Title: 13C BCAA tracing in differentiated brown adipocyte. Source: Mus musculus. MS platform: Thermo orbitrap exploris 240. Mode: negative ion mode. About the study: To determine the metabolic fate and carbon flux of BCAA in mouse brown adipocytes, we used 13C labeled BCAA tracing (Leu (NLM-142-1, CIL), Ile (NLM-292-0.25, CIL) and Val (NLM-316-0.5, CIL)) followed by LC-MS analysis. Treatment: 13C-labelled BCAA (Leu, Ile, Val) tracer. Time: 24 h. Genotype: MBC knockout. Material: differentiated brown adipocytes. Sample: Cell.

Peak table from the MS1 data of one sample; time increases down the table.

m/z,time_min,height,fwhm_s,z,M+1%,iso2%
87.045,1.43,1.2e5,31,-,-,-
143.991,1.43,9.9e4,18,-,-,-
190.962,1.43,9.7e4,7,-,-,-
414.908,1.43,9.5e4,13,-,-,-
357.101,1.43,8.9e4,7,-,-,-
91.040,1.43,8.9e4,11,-,-,-
235.974,1.43,8.5e4,11,-,-,-
71.014,1.44,3.7e5,10,-,-,-
119.035,1.44,3.3e5,43,-,-,-
190.957,1.44,3.2e5,9,-,-,-
263.103,1.44,2.3e5,17,-,-,-
287.995,1.44,1.9e5,44,-,-,-
332.896,1.44,1.9e5,42,-,-,-
357.014,1.44,1.6e5,12,-,-,-
178.016,1.44,1.5e5,20,-,-,-
335.992,1.44,1.5e5,26,-,-,-
315.073,1.44,1.0e5,5,-,-,-
173.046,1.44,7.6e4,8,-,-,-
147.012,1.44,7.2e4,8,-,-,-
333.995,1.46,6.6e5,29,-,-,-
205.035,1.46,4.2e5,24,-,-,-
160.974,1.46,3.7e5,15,-,-,-
337.024,1.46,3.1e5,8,-,-,-
79.957,1.46,2.2e5,15,-,-,-
207.005,1.46,1.1e5,21,-,-,-
484.893,1.46,7.1e4,12,-,-,-
209.013,1.47,2.0e5,10,-,-,-
325.126,1.47,1.4e5,10,-,-,-
117.045,1.47,1.1e5,20,-,-,-
328.978,1.47,1.1e5,17,-,-,-
487.093,1.47,1.0e5,12,-,-,-
277.014,1.47,9.3e4,10,-,-,-
538.922,1.47,8.4e4,5,-,-,-
489.091,1.47,7.5e4,12,-,-,-
396.920,1.47,7.1e4,7,-,-,-
149.061,1.47,6.7e4,9,-,-,-
365.001,1.47,6.5e4,7,-,-,-
101.024,1.49,7.0e5,9,-,-,-
326.981,1.49,1.5e5,10,-,-,-
457.303,1.49,1.4e5,6,-,-,-
